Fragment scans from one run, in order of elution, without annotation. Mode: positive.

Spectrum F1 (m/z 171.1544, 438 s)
55.056 | 203 / 72.047 | 976 / 72.083 | 33 / 83.088 | 291 / 87.863 | 30 / 89.074 | 767 / 105.024 | 32 / 113.110 | 39 / 143.109 | 40 / 171.154 | 1000

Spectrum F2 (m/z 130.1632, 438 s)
57.072 | 71 / 70.067 | 48 / 72.047 | 43 / 72.083 | 229 / 74.026 | 65 / 74.099 | 98 / 78.001 | 142 / 85.079 | 98 / 87.007 | 599 / 87.094 | 63 / 88.115 | 479 / 113.074 | 63 / 113.967 | 112 / 130.163 | 1000

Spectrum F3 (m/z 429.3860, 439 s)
69.072 | 61 / 81.072 | 58 / 93.073 | 105 / 95.088 | 72 / 105.073 | 38 / 121.105 | 74 / 149.101 | 1000 / 151.080 | 331 / 174.109 | 71 / 175.117 | 98 / 189.133 | 561 / 191.112 | 61 / 205.128 | 36 / 411.374 | 65

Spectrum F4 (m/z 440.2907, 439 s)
57.072 | 157 / 62.062 | 252 / 69.072 | 37 / 71.088 | 100 / 81.072 | 55 / 85.103 | 63 / 95.088 | 57 / 98.987 | 41 / 109.105 | 43 / 216.070 | 37 / 268.271 | 98 / 299.267 | 1000 / 379.234 | 57 / 422.281 | 77

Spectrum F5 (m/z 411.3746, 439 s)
69.072 | 54 / 81.073 | 48 / 93.073 | 44 / 95.088 | 54 / 97.104 | 46 / 109.105 | 35 / 113.003 | 42 / 121.105 | 45 / 149.101 | 1000 / 174.109 | 93 / 175.117 | 168 / 189.133 | 839 / 203.149 | 92 / 411.376 | 135

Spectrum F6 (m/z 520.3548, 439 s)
60.083 | 46 / 71.075 | 41 / 86.099 | 328 / 125.004 | 240 / 184.079 | 1000 / 520.356 | 71

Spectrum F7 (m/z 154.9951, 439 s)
72.083 | 951 / 72.939 | 845 / 95.088 | 166 / 97.079 | 204 / 98.074 | 578 / 111.095 | 241 / 112.090 | 812 / 113.098 | 166 / 113.111 | 171 / 113.968 | 759 / 114.106 | 1000 / 126.907 | 176 / 131.978 | 398 / 138.107 | 198

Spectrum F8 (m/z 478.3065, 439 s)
55.056 | 147 / 57.035 | 110 / 67.056 | 252 / 69.072 | 232 / 79.056 | 77 / 81.072 | 347 / 93.073 | 102 / 95.088 | 238 / 119.090 | 80 / 165.096 | 108 / 317.361 | 75 / 337.283 | 1000 / 338.177 | 77 / 435.206 | 184

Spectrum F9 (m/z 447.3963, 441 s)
69.072 | 52 / 81.072 | 57 / 93.072 | 50 / 95.088 | 61 / 105.073 | 33 / 121.104 | 46 / 149.101 | 1000 / 151.080 | 33 / 174.109 | 71 / 175.117 | 124 / 189.133 | 731 / 191.111 | 38 / 203.149 | 115 / 411.375 | 132

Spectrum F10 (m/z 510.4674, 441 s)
69.072 | 47 / 81.072 | 41 / 95.088 | 34 / 149.101 | 805 / 163.117 | 33 / 174.109 | 38 / 175.116 | 105 / 189.133 | 1000 / 203.149 | 130 / 329.295 | 31 / 411.374 | 378 / 429.385 | 63

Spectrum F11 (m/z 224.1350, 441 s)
56.944 | 118 / 58.067 | 144 / 72.939 | 126 / 79.057 | 206 / 91.057 | 185 / 93.073 | 686 / 97.972 | 155 / 113.967 | 557 / 121.068 | 225 / 131.978 | 88 / 141.963 | 245 / 159.974 | 277 / 165.060 | 397 / 224.135 | 1000

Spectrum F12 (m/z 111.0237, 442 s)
59.989 | 35 / 70.067 | 211 / 70.965 | 39 / 79.001 | 99 / 83.063 | 47 / 87.007 | 139 / 88.007 | 1000 / 89.005 | 42 / 93.047 | 71 / 97.013 | 577

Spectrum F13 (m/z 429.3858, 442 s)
69.072 | 53 / 81.072 | 55 / 93.073 | 55 / 95.088 | 43 / 105.073 | 41 / 121.105 | 48 / 149.101 | 1000 / 174.110 | 86 / 175.117 | 126 / 189.133 | 681 / 203.149 | 94 / 411.374 | 57

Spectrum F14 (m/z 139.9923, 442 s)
55.031 | 38 / 56.052 | 39 / 57.937 | 250 / 58.067 | 357 / 69.072 | 91 / 70.067 | 83 / 83.063 | 125 / 116.975 | 1000

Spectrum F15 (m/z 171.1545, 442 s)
55.056 | 209 / 72.047 | 1000 / 83.088 | 288 / 86.037 | 32 / 89.074 | 881 / 171.154 | 992

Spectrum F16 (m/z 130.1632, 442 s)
57.072 | 96 / 74.026 | 63 / 74.099 | 99 / 78.001 | 125 / 84.083 | 44 / 86.009 | 35 / 87.007 | 469 / 88.115 | 434 / 96.012 | 40 / 112.970 | 15 / 113.967 | 84 / 130.163 | 1000

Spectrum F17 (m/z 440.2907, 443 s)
57.035 | 57 / 57.072 | 204 / 62.062 | 254 / 69.072 | 43 / 71.088 | 137 / 81.072 | 73 / 85.104 | 77 / 95.088 | 86 / 98.987 | 55 / 155.015 | 51 / 268.271 | 91 / 299.267 | 1000 / 379.235 | 91 / 422.280 | 50

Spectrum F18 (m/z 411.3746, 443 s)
55.056 | 36 / 57.072 | 52 / 69.072 | 82 / 83.088 | 55 / 84.083 | 61 / 93.073 | 37 / 95.088 | 42 / 121.105 | 49 / 149.101 | 950 / 174.109 | 162 / 175.117 | 246 / 189.133 | 1000 / 203.150 | 133 / 411.374 | 184

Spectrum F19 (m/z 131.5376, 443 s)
69.072 | 52 / 79.001 | 43 / 86.099 | 1000 / 88.007 | 645 / 97.012 | 340 / 115.968 | 122 / 116.975 | 40

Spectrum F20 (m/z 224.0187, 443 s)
56.944 | 194 / 58.067 | 216 / 60.083 | 125 / 72.939 | 129 / 79.057 | 310 / 91.057 | 309 / 93.073 | 1000 / 97.972 | 249 / 113.967 | 800 / 121.068 | 364 / 131.978 | 164 / 141.963 | 472 / 159.974 | 537 / 165.060 | 585

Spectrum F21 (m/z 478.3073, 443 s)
55.056 | 144 / 62.062 | 379 / 67.056 | 313 / 69.072 | 158 / 79.057 | 104 / 81.072 | 395 / 93.073 | 101 / 95.088 | 309 / 105.073 | 97 / 109.104 | 129 / 149.101 | 135 / 165.096 | 127 / 337.284 | 1000 / 435.204 | 174

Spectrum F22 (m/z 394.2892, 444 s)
67.056 | 179 / 69.072 | 340 / 76.024 | 95 / 79.057 | 146 / 81.072 | 1000 / 93.073 | 272 / 95.088 | 524 / 107.089 | 309 / 109.104 | 347 / 121.105 | 290 / 122.031 | 417 / 123.120 | 213 / 135.121 | 180 / 149.137 | 249

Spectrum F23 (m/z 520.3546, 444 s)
60.083 | 164 / 71.075 | 34 / 81.072 | 43 / 86.099 | 544 / 98.987 | 31 / 104.110 | 1000 / 125.004 | 303 / 184.079 | 867 / 502.345 | 89 / 520.355 | 362

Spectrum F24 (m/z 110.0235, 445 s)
78.001 | 249 / 87.007 | 1000 / 96.012 | 54

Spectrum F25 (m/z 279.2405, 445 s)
55.056 | 106 / 67.056 | 845 / 81.072 | 1000 / 93.073 | 111 / 95.088 | 851 / 107.088 | 111 / 109.104 | 270 / 123.120 | 196 / 137.136 | 132 / 149.028 | 414 / 173.056 | 93 / 201.052 | 342 / 219.063 | 523 / 279.240 | 316

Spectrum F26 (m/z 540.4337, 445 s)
130.069 | 81 / 144.085 | 245 / 167.078 | 130 / 168.086 | 292 / 170.101 | 102 / 184.118 | 95 / 185.076 | 104 / 352.310 | 231 / 354.325 | 136 / 364.310 | 166 / 366.326 | 441 / 381.337 | 225 / 523.404 | 1000 / 540.433 | 143

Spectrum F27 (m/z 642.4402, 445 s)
95.088 | 46 / 123.084 | 49 / 151.080 | 1000 / 175.081 | 147 / 191.113 | 32 / 217.092 | 105 / 247.104 | 41 / 291.094 | 73 / 413.353 | 58 / 431.364 | 168

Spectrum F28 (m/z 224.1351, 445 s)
56.944 | 119 / 58.067 | 133 / 72.939 | 123 / 79.057 | 219 / 91.057 | 165 / 93.073 | 654 / 97.972 | 175 / 113.967 | 497 / 121.068 | 218 / 131.978 | 131 / 141.963 | 330 / 159.974 | 383 / 165.060 | 367 / 224.135 | 1000

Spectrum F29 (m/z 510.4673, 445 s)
55.056 | 60 / 66.004 | 56 / 69.072 | 71 / 72.895 | 71 / 83.088 | 87 / 119.089 | 77 / 149.101 | 568 / 165.096 | 201 / 181.994 | 66 / 189.133 | 1000 / 247.949 | 71 / 259.977 | 79 / 411.373 | 257

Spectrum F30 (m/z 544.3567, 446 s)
60.083 | 142 / 71.075 | 42 / 86.099 | 555 / 93.072 | 36 / 95.088 | 38 / 98.987 | 38 / 104.110 | 937 / 125.003 | 282 / 184.079 | 1000 / 293.361 | 39 / 310.926 | 40 / 412.764 | 33 / 526.345 | 43 / 544.355 | 298

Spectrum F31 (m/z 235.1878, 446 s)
57.072 | 133 / 86.099 | 1000 / 179.112 | 49 / 235.187 | 133

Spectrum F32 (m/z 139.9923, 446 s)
50.933 | 36 / 51.997 | 41 / 55.031 | 52 / 57.937 | 321 / 58.067 | 457 / 69.072 | 79 / 70.067 | 69 / 72.083 | 46 / 83.063 | 139 / 116.975 | 1000

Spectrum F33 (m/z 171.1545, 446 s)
55.056 | 217 / 72.047 | 998 / 83.088 | 290 / 89.074 | 854 / 123.842 | 33 / 171.154 | 1000

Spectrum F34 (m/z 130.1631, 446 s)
57.072 | 89 / 74.026 | 45 / 74.099 | 116 / 78.001 | 195 / 84.083 | 32 / 86.009 | 30 / 87.007 | 583 / 88.115 | 478 / 96.012 | 28 / 113.967 | 107 / 130.163 | 1000

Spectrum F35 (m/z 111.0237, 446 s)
56.038 | 31 / 70.067 | 179 / 83.063 | 34 / 87.007 | 90 / 88.007 | 1000 / 93.048 | 71 / 97.012 | 537 / 100.015 | 32

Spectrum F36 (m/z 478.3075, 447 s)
62.062 | 331 / 67.056 | 309 / 69.072 | 126 / 81.072 | 206 / 93.073 | 130 / 95.088 | 233 / 109.104 | 109 / 164.088 | 119 / 165.096 | 386 / 306.288 | 116 / 337.283 | 1000 / 442.356 | 143 / 460.298 | 113 / 460.368 | 116

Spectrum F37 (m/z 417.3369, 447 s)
55.056 | 92 / 60.046 | 74 / 69.072 | 81 / 83.088 | 104 / 97.104 | 62 / 106.053 | 152 / 116.038 | 55 / 145.065 | 148 / 198.191 | 1000 / 215.218 | 65 / 312.262 | 91 / 399.294 | 115 / 400.311 | 97 / 417.336 | 284

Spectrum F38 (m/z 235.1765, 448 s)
57.072 | 256 / 86.099 | 1000 / 179.112 | 145 / 235.174 | 647

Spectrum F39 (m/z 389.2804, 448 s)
55.056 | 127 / 67.056 | 89 / 69.072 | 175 / 81.072 | 106 / 109.104 | 105 / 149.100 | 181 / 165.096 | 1000 / 177.096 | 127 / 191.113 | 102 / 203.113 | 102 / 205.129 | 134 / 343.274 | 87 / 371.269 | 267 / 389.280 | 130

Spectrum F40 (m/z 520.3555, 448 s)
60.083 | 135 / 67.056 | 46 / 71.075 | 77 / 81.072 | 46 / 86.099 | 500 / 95.089 | 32 / 98.987 | 69 / 104.110 | 995 / 125.003 | 257 / 184.079 | 1000 / 450.420 | 32 / 502.342 | 76 / 520.355 | 398

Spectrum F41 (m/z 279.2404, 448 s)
67.056 | 973 / 69.072 | 100 / 79.056 | 133 / 81.072 | 1000 / 93.072 | 141 / 95.088 | 981 / 107.089 | 115 / 109.104 | 276 / 121.105 | 83 / 123.120 | 150 / 149.028 | 461 / 201.052 | 450 / 219.063 | 551 / 279.239 | 340

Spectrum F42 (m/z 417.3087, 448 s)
55.056 | 106 / 60.046 | 84 / 69.072 | 114 / 83.088 | 109 / 97.104 | 58 / 106.053 | 258 / 116.037 | 100 / 145.065 | 282 / 198.191 | 1000 / 215.218 | 93 / 266.255 | 62 / 312.262 | 203 / 399.296 | 144 / 400.311 | 125

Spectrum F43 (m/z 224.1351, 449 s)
56.944 | 173 / 58.067 | 148 / 72.939 | 122 / 79.057 | 214 / 91.057 | 182 / 93.073 | 746 / 97.972 | 206 / 113.967 | 665 / 121.068 | 259 / 131.978 | 133 / 141.963 | 373 / 159.974 | 422 / 165.059 | 391 / 224.135 | 1000

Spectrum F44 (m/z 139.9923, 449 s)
55.031 | 51 / 57.937 | 345 / 58.067 | 515 / 69.072 | 90 / 70.067 | 81 / 83.063 | 150 / 98.087 | 62 / 98.965 | 58 / 116.975 | 1000 / 123.095 | 56 / 139.992 | 47

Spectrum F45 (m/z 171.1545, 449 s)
55.056 | 171 / 72.047 | 970 / 83.088 | 302 / 89.074 | 939 / 100.115 | 35 / 134.093 | 30 / 171.154 | 1000

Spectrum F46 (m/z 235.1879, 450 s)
57.072 | 79 / 86.099 | 1000 / 179.112 | 30 / 235.185 | 128

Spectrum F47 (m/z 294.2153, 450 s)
57.072 | 388 / 137.064 | 36 / 161.101 | 510 / 165.060 | 204 / 175.117 | 120 / 179.112 | 100 / 203.113 | 330 / 221.124 | 1000 / 277.190 | 70

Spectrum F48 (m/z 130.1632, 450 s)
57.072 | 94 / 74.026 | 46 / 74.099 | 98 / 78.001 | 176 / 84.083 | 22 / 86.009 | 25 / 86.099 | 23 / 87.007 | 732 / 88.115 | 429 / 96.012 | 51 / 113.967 | 150 / 130.163 | 1000

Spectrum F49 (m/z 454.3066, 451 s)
57.035 | 98 / 57.072 | 324 / 67.056 | 67 / 69.072 | 42 / 71.088 | 161 / 81.072 | 82 / 83.088 | 60 / 85.104 | 127 / 95.088 | 116 / 97.104 | 44 / 109.104 | 53 / 282.287 | 32 / 313.283 | 1000

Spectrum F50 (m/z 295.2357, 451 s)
55.056 | 171 / 67.056 | 403 / 71.088 | 406 / 79.057 | 314 / 81.072 | 426 / 93.073 | 540 / 95.088 | 350 / 99.083 | 295 / 105.073 | 186 / 107.089 | 245 / 121.105 | 282 / 135.121 | 320 / 179.148 | 1000 / 277.224 | 458

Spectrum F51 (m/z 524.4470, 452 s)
67.056 | 94 / 69.072 | 141 / 81.072 | 239 / 83.088 | 61 / 93.073 | 60 / 95.088 | 186 / 109.105 | 99 / 123.120 | 85 / 149.101 | 193 / 165.096 | 1000 / 175.874 | 65 / 205.128 | 140 / 425.353 | 597 / 443.367 | 558

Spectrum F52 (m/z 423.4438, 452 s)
57.072 | 43 / 58.067 | 560 / 81.072 | 168 / 84.083 | 1000 / 95.088 | 51 / 123.121 | 370 / 284.303 | 59 / 350.352 | 39 / 406.415 | 51 / 423.443 | 856

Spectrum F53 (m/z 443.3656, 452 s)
55.056 | 83 / 67.056 | 117 / 69.072 | 231 / 81.072 | 190 / 93.073 | 93 / 95.088 | 209 / 109.104 | 177 / 137.100 | 70 / 137.137 | 67 / 149.101 | 204 / 165.096 | 1000 / 205.128 | 70 / 425.353 | 104 / 443.362 | 77

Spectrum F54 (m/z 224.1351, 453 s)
56.944 | 142 / 58.067 | 140 / 72.939 | 136 / 79.057 | 218 / 91.057 | 151 / 93.073 | 635 / 97.972 | 176 / 113.967 | 710 / 121.068 | 222 / 131.978 | 118 / 141.963 | 390 / 159.974 | 435 / 165.060 | 372 / 224.135 | 1000

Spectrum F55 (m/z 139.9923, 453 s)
57.937 | 270 / 58.067 | 369 / 63.963 | 43 / 69.072 | 74 / 70.067 | 126 / 83.063 | 154 / 115.978 | 51 / 116.975 | 1000

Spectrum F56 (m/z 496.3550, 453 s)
60.083 | 63 / 86.099 | 293 / 125.004 | 194 / 184.079 | 1000 / 496.352 | 39

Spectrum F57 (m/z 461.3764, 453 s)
55.056 | 93 / 67.056 | 89 / 69.072 | 167 / 81.072 | 236 / 83.088 | 76 / 95.088 | 216 / 109.104 | 147 / 149.101 | 121 / 165.096 | 1000 / 198.191 | 90 / 203.112 | 75 / 205.129 | 85 / 425.354 | 105 / 443.364 | 131

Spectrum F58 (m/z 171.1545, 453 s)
55.056 | 214 / 72.047 | 996 / 83.088 | 279 / 89.074 | 863 / 99.854 | 30 / 100.115 | 35 / 171.154 | 1000

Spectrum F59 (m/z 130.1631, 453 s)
57.072 | 92 / 74.026 | 44 / 74.099 | 114 / 78.001 | 112 / 84.083 | 21 / 86.009 | 21 / 86.099 | 25 / 87.007 | 463 / 88.115 | 448 / 96.012 | 33 / 113.967 | 108 / 130.163 | 1000

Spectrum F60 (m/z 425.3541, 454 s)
55.056 | 74 / 67.056 | 75 / 69.072 | 144 / 81.072 | 280 / 84.083 | 52 / 95.088 | 196 / 109.104 | 139 / 119.089 | 66 / 123.121 | 102 / 135.121 | 52 / 137.100 | 94 / 165.096 | 1000 / 205.128 | 46 / 425.354 | 90

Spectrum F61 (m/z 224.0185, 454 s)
56.944 | 248 / 58.067 | 214 / 60.083 | 143 / 72.939 | 178 / 79.057 | 297 / 91.057 | 261 / 93.073 | 980 / 97.972 | 316 / 113.967 | 1000 / 121.068 | 357 / 131.978 | 200 / 141.963 | 513 / 159.974 | 534 / 165.060 | 531

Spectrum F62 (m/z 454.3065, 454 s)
55.056 | 50 / 57.035 | 100 / 57.072 | 261 / 62.062 | 36 / 67.056 | 51 / 69.072 | 62 / 71.088 | 202 / 81.072 | 67 / 83.088 | 74 / 85.031 | 177 / 85.104 | 111 / 95.088 | 113 / 109.105 | 54 / 313.283 | 1000

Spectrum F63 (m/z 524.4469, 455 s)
55.056 | 55 / 69.072 | 192 / 81.072 | 235 / 83.088 | 64 / 95.088 | 204 / 109.104 | 110 / 123.120 | 56 / 137.137 | 95 / 149.101 | 94 / 165.096 | 1000 / 191.112 | 68 / 205.128 | 196 / 425.354 | 826 / 443.364 | 369

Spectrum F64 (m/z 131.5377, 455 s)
69.072 | 58 / 79.001 | 58 / 86.099 | 1000 / 87.007 | 46 / 88.007 | 798 / 97.012 | 346 / 115.967 | 114 / 116.976 | 40

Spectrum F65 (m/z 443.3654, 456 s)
55.056 | 108 / 67.056 | 71 / 69.072 | 253 / 81.072 | 274 / 83.088 | 90 / 95.088 | 188 / 109.105 | 145 / 119.089 | 65 / 123.121 | 79 / 149.101 | 147 / 165.096 | 1000 / 203.112 | 73 / 205.128 | 114 / 425.354 | 85

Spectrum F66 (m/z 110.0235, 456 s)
78.001 | 240 / 87.007 | 1000 / 96.012 | 36

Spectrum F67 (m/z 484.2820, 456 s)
57.072 | 277 / 60.046 | 155 / 71.088 | 224 / 81.072 | 150 / 85.104 | 159 / 88.042 | 762 / 95.088 | 161 / 97.104 | 128 / 98.987 | 332 / 106.053 | 220 / 151.080 | 157 / 155.015 | 241 / 299.267 | 1000 / 379.235 | 249

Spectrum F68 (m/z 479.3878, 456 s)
55.056 | 84 / 67.056 | 98 / 69.072 | 240 / 81.072 | 293 / 83.088 | 90 / 95.088 | 249 / 109.104 | 148 / 123.121 | 96 / 137.137 | 96 / 149.100 | 97 / 165.096 | 1000 / 191.112 | 75 / 205.129 | 141 / 425.353 | 327

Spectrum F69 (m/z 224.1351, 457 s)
56.944 | 170 / 58.067 | 137 / 72.939 | 131 / 79.057 | 224 / 91.057 | 182 / 93.073 | 664 / 97.972 | 198 / 113.967 | 677 / 121.069 | 227 / 131.978 | 131 / 141.963 | 267 / 159.974 | 386 / 165.060 | 334 / 224.135 | 1000

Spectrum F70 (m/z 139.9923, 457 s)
55.031 | 93 / 57.937 | 384 / 58.067 | 547 / 69.072 | 50 / 70.067 | 77 / 83.063 | 141 / 98.124 | 56 / 107.971 | 51 / 111.971 | 52 / 116.975 | 1000

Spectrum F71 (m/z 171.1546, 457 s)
55.056 | 183 / 72.047 | 966 / 83.088 | 284 / 89.074 | 980 / 100.115 | 35 / 171.154 | 1000

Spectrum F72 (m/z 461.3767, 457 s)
55.056 | 116 / 67.056 | 106 / 69.072 | 253 / 81.072 | 254 / 95.088 | 250 / 109.105 | 193 / 123.121 | 77 / 137.101 | 89 / 137.137 | 72 / 149.100 | 140 / 165.096 | 1000 / 189.097 | 73 / 205.129 | 136 / 425.352 | 180

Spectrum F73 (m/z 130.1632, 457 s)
57.072 | 103 / 74.026 | 44 / 74.099 | 107 / 78.001 | 151 / 84.083 | 28 / 87.007 | 733 / 88.115 | 470 / 96.012 | 51 / 113.967 | 118 / 130.163 | 1000

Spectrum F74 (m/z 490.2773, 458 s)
67.056 | 161 / 76.024 | 256 / 79.057 | 191 / 81.072 | 126 / 91.057 | 271 / 93.073 | 140 / 105.073 | 168 / 117.073 | 183 / 119.089 | 101 / 122.031 | 1000 / 129.074 | 148 / 130.054 | 142 / 131.090 | 129 / 164.042 | 532

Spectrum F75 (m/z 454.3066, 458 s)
57.035 | 66 / 57.072 | 250 / 62.062 | 282 / 69.072 | 60 / 71.088 | 157 / 81.072 | 79 / 85.104 | 81 / 95.088 | 92 / 98.987 | 64 / 155.015 | 66 / 282.288 | 105 / 313.283 | 1000 / 393.251 | 76 / 436.293 | 62

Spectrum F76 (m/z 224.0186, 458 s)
56.944 | 199 / 58.067 | 158 / 72.939 | 196 / 79.057 | 305 / 91.057 | 248 / 93.073 | 998 / 97.972 | 289 / 113.967 | 1000 / 121.068 | 309 / 131.978 | 229 / 141.963 | 441 / 155.980 | 169 / 159.974 | 525 / 165.060 | 513

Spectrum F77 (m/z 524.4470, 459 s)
55.056 | 83 / 67.056 | 85 / 69.072 | 148 / 81.072 | 278 / 83.088 | 97 / 95.088 | 190 / 109.104 | 97 / 123.120 | 99 / 137.137 | 123 / 149.100 | 301 / 165.096 | 1000 / 205.128 | 217 / 425.355 | 626 / 443.367 | 395

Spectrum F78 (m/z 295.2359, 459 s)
55.056 | 231 / 67.056 | 524 / 69.072 | 346 / 79.057 | 290 / 81.036 | 726 / 81.072 | 498 / 93.073 | 360 / 95.052 | 366 / 105.073 | 212 / 107.089 | 237 / 109.104 | 214 / 133.105 | 206 / 151.116 | 385 / 277.224 | 1000

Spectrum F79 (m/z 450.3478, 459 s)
81.072 | 173 / 95.088 | 121 / 121.068 | 87 / 136.056 | 300 / 137.064 | 1000 / 138.072 | 378 / 150.072 | 159 / 151.080 | 96 / 177.096 | 776 / 374.291 | 179 / 402.324 | 94 / 414.325 | 356 / 432.336 | 388 / 450.347 | 621

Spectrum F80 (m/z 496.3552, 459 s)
57.072 | 40 / 60.083 | 150 / 71.075 | 55 / 86.099 | 487 / 98.987 | 39 / 104.110 | 1000 / 125.004 | 283 / 184.079 | 892 / 478.344 | 66 / 496.354 | 374

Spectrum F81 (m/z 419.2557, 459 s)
57.072 | 273 / 71.088 | 431 / 81.072 | 200 / 85.104 | 189 / 93.073 | 147 / 95.088 | 226 / 107.089 | 113 / 119.089 | 93 / 149.028 | 549 / 151.080 | 129 / 154.067 | 108 / 197.087 | 1000 / 401.244 | 114 / 419.254 | 87

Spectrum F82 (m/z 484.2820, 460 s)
57.072 | 266 / 69.072 | 106 / 71.088 | 210 / 81.072 | 120 / 83.088 | 101 / 85.104 | 107 / 88.042 | 703 / 95.088 | 170 / 98.987 | 269 / 106.053 | 261 / 151.080 | 117 / 155.015 | 215 / 299.267 | 1000 / 379.235 | 197

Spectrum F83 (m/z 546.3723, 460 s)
60.083 | 124 / 86.099 | 564 / 93.073 | 73 / 104.110 | 1000 / 125.003 | 301 / 184.079 | 754 / 205.178 | 56 / 260.091 | 57 / 333.289 | 55 / 383.950 | 63 / 395.306 | 78 / 402.824 | 49 / 413.318 | 59 / 546.371 | 269

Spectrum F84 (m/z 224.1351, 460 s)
56.944 | 174 / 58.067 | 145 / 72.939 | 115 / 79.057 | 222 / 91.057 | 180 / 93.073 | 679 / 97.972 | 202 / 113.967 | 786 / 121.069 | 219 / 131.978 | 137 / 141.963 | 328 / 159.974 | 460 / 165.060 | 380 / 224.135 | 1000

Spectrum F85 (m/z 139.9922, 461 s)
57.937 | 245 / 58.067 | 512 / 68.996 | 45 / 69.072 | 76 / 70.067 | 106 / 73.054 | 46 / 83.063 | 221 / 90.896 | 49 / 91.049 | 43 / 96.025 | 46 / 116.975 | 1000

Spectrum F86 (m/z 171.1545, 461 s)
55.056 | 189 / 72.047 | 1000 / 83.088 | 257 / 89.074 | 795 / 96.015 | 31 / 171.154 | 903

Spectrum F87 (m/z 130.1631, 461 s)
57.072 | 66 / 74.026 | 52 / 74.099 | 111 / 78.001 | 169 / 84.083 | 18 / 87.007 | 594 / 88.115 | 443 / 96.012 | 43 / 113.967 | 131 / 130.163 | 1000

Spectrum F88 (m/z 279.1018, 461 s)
50.960 | 19 / 54.046 | 18 / 95.052 | 24 / 99.082 | 19 / 149.028 | 320 / 158.872 | 21 / 173.057 | 66 / 201.052 | 293 / 212.216 | 22 / 219.063 | 403 / 279.102 | 1000

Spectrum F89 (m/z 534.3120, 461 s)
86.099 | 203 / 104.110 | 1000 / 475.236 | 263 / 534.313 | 182

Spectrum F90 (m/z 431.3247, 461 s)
57.072 | 119 / 60.046 | 340 / 69.072 | 161 / 83.088 | 227 / 95.089 | 114 / 106.053 | 1000 / 116.038 | 431 / 145.065 | 975 / 163.076 | 125 / 280.272 | 167 / 298.283 | 290 / 326.278 | 620 / 395.301 | 231 / 413.313 | 497

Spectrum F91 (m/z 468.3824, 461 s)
67.056 | 62 / 79.056 | 57 / 81.072 | 76 / 95.088 | 104 / 109.068 | 57 / 109.104 | 88 / 137.064 | 1000 / 163.080 | 122 / 177.096 | 241 / 191.112 | 109 / 375.300 | 168 / 397.324 | 60 / 415.333 | 151 / 464.295 | 56

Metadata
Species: Mus musculus
Mass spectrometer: Q Exactive
Study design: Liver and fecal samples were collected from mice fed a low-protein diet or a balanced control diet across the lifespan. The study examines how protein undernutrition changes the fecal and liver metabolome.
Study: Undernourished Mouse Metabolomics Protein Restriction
